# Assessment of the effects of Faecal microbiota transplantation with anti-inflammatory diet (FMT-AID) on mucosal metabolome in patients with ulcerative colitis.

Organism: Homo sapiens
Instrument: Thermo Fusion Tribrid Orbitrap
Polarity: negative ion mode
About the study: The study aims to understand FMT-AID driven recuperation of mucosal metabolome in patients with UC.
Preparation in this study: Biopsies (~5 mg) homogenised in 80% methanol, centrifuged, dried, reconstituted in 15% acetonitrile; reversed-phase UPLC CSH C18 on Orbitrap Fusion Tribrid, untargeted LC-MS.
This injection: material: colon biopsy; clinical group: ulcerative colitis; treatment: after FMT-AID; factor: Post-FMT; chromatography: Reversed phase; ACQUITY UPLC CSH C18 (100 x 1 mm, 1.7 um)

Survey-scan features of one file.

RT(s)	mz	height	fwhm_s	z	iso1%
519	434.1773	1.4e4	14	-	-
519	124.0072	1.3e4	17	-	-
521	360.2396	5.9e4	8	-	-
521	148.9187	2.3e4	255	-	-
521	558.2786	2.1e4	10	-	-
521	286.0947	1.8e4	7	-	-
521	100.9348	1.4e4	24	-	-
522	185.0818	6.7e4	38	-	-
522	319.1665	3.2e4	15	-	-
524	301.1196	2.6e4	8	-	-
524	155.0712	2.2e4	15	-	-
524	281.1034	1.3e4	12	-	-
524	115.0036	1.2e4	120	-	-
524	93.0344	1.1e4	19	-	-
526	631.3141	4.1e4	7	-	-
526	362.2189	3.6e4	7	-	-
526	671.3095	2.7e4	8	-	-
526	223.0283	2.3e4	19	-	-
526	694.1741	2.3e4	12	-	-
526	195.8107	2.2e4	17	-	-
526	329.1146	2.1e4	10	-	-
526	207.0299	1.6e4	27	-	-
526	255.8223	1.5e4	40	-	-
526	446.9064	1.4e4	78	-	-
526	768.8543	1.3e4	7	-	-
526	160.8419	1.2e4	55	-	-
526	205.0118	1.2e4	19	-	-
527	444.1929	1.3e5	5	-	-
527	471.2119	1.3e5	5	-	-
527	258.1713	8.4e4	7	-	-
527	152.0352	7.6e4	10	-	-
527	540.1678	6.4e4	5	-	-
527	227.0901	4.9e4	7	-	-
527	560.2768	3.6e4	7	-	-
527	222.0020	3.3e4	29	-	-
527	245.1395	3.1e4	10	-	-
527	239.0922	2.1e4	14	-	-
527	345.1557	1.7e4	12	-	-
527	389.1822	1.7e4	8	-	-
527	207.0663	1.4e4	17	-	-
527	257.8193	1.4e4	40	-	-
527	407.0072	1.1e4	52	-	-
529	313.1197	2.2e5	10	1	16
529	178.0508	9.6e4	14	-	-
529	146.9232	5.8e4	22	-	-
529	134.0610	5.3e4	12	-	-
529	328.9040	3.9e4	111	-	-
529	238.9317	3.6e4	57	-	-
529	452.9234	2.7e4	59	-	-
529	85.0293	2.1e4	7	-	-
529	273.1346	1.7e4	22	-	-
529	387.1149	1.2e4	10	-	-
529	153.0555	1.2e4	36	-	-
529	167.0712	1.1e4	43	-	-
531	140.9860	7.7e4	218	-	-
531	343.2130	1.4e4	29	-	-
531	243.0624	1.2e4	45	-	-
531	281.1396	1.0e4	7	-	-
533	405.1924	1.8e5	7	1	20
533	491.1386	1.2e5	7	-	-
533	422.1826	1.2e5	7	-	-
533	253.1447	7.7e4	7	-	-
533	223.0956	4.8e4	9	-	-
533	257.1396	2.6e4	41	-	-
533	396.8915	2.5e4	47	-	-
533	257.0491	2.2e4	52	-	-
533	289.1561	1.9e4	9	-	-
533	91.0049	1.5e4	36	-	-
533	124.8945	1.4e4	222	-	-
533	442.8945	1.3e4	26	-	-
533	309.1749	1.2e4	15	-	-
533	188.9027	1.2e4	35	-	-
534	213.1132	1.1e5	10	-	-
534	293.1609	9.9e4	7	-	-
534	316.9481	9.8e4	104	-	-
534	215.9218	6.8e4	52	-	-
534	265.1084	4.6e4	9	-	-
534	244.0019	3.6e4	9	-	-
534	257.1661	3.4e4	9	-	-
534	247.0977	2.4e4	9	-	-
534	770.3930	2.3e4	7	-	-
534	191.9187	1.9e4	59	-	-
534	661.2541	1.9e4	29	2	62
534	262.9120	1.7e4	265	-	-
534	197.9632	1.6e4	251	-	-
534	520.9109	1.5e4	57	-	-
534	240.9288	1.4e4	61	-	-
534	222.0771	1.4e4	31	-	-
534	94.9249	1.4e4	52	-	-
534	265.9509	1.2e4	52	-	-
534	150.9343	1.1e4	21	-	-
536	340.1340	8.4e4	9	-	-
536	185.1182	5.7e4	10	-	-
536	203.0019	3.5e4	76	-	-
536	306.9194	2.8e4	55	-	-
536	671.3455	2.7e4	7	-	-
536	163.0399	2.6e4	82	-	-
536	708.1901	2.6e4	14	-	-
536	402.2503	2.3e4	7	-	-
536	333.9384	1.8e4	55	-	-
